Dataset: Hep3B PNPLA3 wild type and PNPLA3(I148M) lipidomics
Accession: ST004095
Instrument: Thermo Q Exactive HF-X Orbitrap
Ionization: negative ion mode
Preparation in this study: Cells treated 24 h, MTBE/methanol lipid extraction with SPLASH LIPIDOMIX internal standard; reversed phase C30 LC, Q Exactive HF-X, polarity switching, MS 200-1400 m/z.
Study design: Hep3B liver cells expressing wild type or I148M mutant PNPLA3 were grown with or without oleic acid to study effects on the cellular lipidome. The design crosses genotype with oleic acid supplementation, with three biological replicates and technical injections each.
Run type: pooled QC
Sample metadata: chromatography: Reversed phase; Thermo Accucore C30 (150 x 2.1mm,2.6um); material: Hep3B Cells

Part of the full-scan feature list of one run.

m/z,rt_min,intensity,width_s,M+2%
932.864,20.62,5.7e4,5,-
953.782,20.66,2.8e5,5,-
404.929,20.66,1.1e5,21,-
919.754,20.66,6.8e4,6,55
257.052,20.68,4.6e4,9,-
215.005,20.71,7.5e4,11,-
1789.550,20.71,4.5e4,4,-
225.007,20.74,1.0e5,10,-
955.797,20.75,2.4e5,5,19
217.000,20.75,4.1e4,9,-
851.735,20.77,1.3e5,4,-
299.026,20.77,4.1e4,16,-
267.010,20.80,1.9e5,18,-
357.011,20.80,5.6e4,13,-
313.238,20.80,5.1e4,26,-
387.102,20.80,4.6e4,13,-
981.812,20.80,4.5e4,9,-
429.151,20.80,4.4e4,5,-
311.934,20.80,4.3e4,10,-
356.144,20.80,4.1e4,15,-
304.914,20.81,5.2e4,19,-
328.980,20.81,4.5e4,16,-
553.502,20.81,4.0e4,26,-
214.486,20.83,7.2e4,9,-
269.212,20.83,5.5e4,27,-
692.701,20.83,4.4e4,8,-
286.027,20.84,1.8e5,21,-
238.932,20.84,1.4e5,19,-
367.961,20.84,6.3e4,19,-
248.993,20.84,6.0e4,24,-
664.670,20.84,5.4e4,58,-
271.228,20.84,4.8e4,215,-
368.889,20.84,4.2e4,14,-
506.982,20.84,4.1e4,18,-
322.893,20.84,4.0e4,13,-
248.945,20.86,2.7e5,25,-
536.884,20.86,1.9e5,18,-
402.985,20.86,1.9e5,19,-
332.922,20.86,1.4e5,20,-
649.651,20.86,1.1e5,47,-
514.893,20.86,1.1e5,18,-
333.938,20.86,1.0e5,18,-
442.894,20.86,1.0e5,17,-
635.635,20.86,9.8e4,29,-
308.916,20.86,6.6e4,15,-
227.982,20.86,6.6e4,9,-
394.892,20.86,5.1e4,12,-
300.902,20.86,5.0e4,17,-
640.596,20.86,4.9e4,24,-
250.964,20.87,3.7e5,27,-
248.889,20.87,2.3e5,22,-
204.970,20.87,1.9e5,21,-
400.909,20.87,1.6e5,19,-
348.954,20.87,9.0e4,20,-
488.893,20.87,4.7e4,15,-
315.254,20.87,4.5e4,18,-
310.931,20.88,3.6e5,23,-
513.451,20.88,7.9e4,20,-
317.951,20.88,7.9e4,17,-
430.929,20.88,6.4e4,15,-
435.894,20.88,5.7e4,21,-
1007.829,20.88,4.9e4,4,-
396.968,20.88,4.4e4,15,-
378.918,20.90,2.9e5,21,-
221.879,20.90,6.4e4,37,-
374.907,20.91,1.3e5,18,-
470.972,20.91,1.2e5,18,-
369.965,20.91,4.6e4,16,-
932.866,20.91,4.2e4,8,-
1095.906,20.91,3.9e4,19,-
446.906,20.93,1.7e5,19,-
248.941,20.93,1.0e5,23,-
500.439,20.93,7.9e4,22,-
248.984,20.93,7.4e4,12,-
407.169,20.93,6.1e4,14,-
240.928,20.93,4.6e4,20,-
376.904,20.93,4.4e4,16,-
306.919,20.94,2.0e5,19,-
248.928,20.94,6.7e4,32,-
218.878,20.94,6.2e4,17,-
472.917,20.94,4.3e4,13,-
249.028,20.96,1.0e5,10,-
485.420,20.96,8.5e4,22,-
556.881,20.96,4.1e4,13,-
401.925,20.97,6.4e4,16,-
280.899,20.97,4.3e4,16,-
538.960,20.99,1.1e5,17,-
468.897,20.99,1.1e5,18,-
410.951,20.99,5.5e4,9,-
265.951,20.99,5.2e4,19,-
464.955,20.99,5.0e4,16,-
504.937,21.00,2.9e5,17,-
234.929,21.00,7.1e4,19,-
582.881,21.00,6.8e4,9,-
248.932,21.00,6.2e4,20,-
469.913,21.00,5.2e4,11,-
392.956,21.00,4.4e4,18,-
588.898,21.02,1.8e5,16,-
273.980,21.02,5.9e4,17,-
572.925,21.02,5.7e4,15,-
